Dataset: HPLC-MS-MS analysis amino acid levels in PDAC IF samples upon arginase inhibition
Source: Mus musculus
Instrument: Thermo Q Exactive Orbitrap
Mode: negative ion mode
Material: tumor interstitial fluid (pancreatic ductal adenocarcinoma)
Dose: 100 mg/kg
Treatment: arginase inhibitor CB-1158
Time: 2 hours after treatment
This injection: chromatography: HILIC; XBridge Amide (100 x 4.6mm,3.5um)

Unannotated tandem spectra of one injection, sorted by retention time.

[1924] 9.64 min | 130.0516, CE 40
**intense** 88.0407 / 107.2928 / 117.6333
**moderate** 50.0202

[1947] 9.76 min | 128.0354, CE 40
**intense** 128.0355
**moderate** 59.0137 / 60.0170
**faint** 51.0266 / 56.0770 / 56.9230 / 63.9678

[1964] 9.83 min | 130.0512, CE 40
**intense** 88.0408

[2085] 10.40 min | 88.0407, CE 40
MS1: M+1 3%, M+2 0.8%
**intense** 88.0407
**faint** 86.3195

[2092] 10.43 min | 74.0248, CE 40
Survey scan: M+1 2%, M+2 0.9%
**intense** 74.0249
**faint** 52.9190

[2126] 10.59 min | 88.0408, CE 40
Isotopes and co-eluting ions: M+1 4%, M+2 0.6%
**intense** 88.0407
**faint** 61.0019 / 71.0141

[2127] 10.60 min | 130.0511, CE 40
**intense** 88.0408
**moderate** 130.0508

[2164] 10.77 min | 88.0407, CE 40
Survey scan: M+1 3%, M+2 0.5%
**intense** 88.0407
**faint** 62.4631 / 71.0141

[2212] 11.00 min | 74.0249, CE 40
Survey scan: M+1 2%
**intense** 74.0249
**faint** 52.2718

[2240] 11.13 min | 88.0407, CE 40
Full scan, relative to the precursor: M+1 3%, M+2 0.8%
**intense** 88.0407
**faint** 56.9056 / 71.0138 / 84.9225

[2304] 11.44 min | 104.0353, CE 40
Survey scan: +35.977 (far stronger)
**intense** 72.0091 / 74.0248 / 104.0355
**moderate** 59.0136

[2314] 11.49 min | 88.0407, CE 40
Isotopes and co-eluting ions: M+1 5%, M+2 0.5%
**intense** 88.0407
**faint** 53.2727 / 53.7299 / 56.3992 / 71.0141 / 73.5629
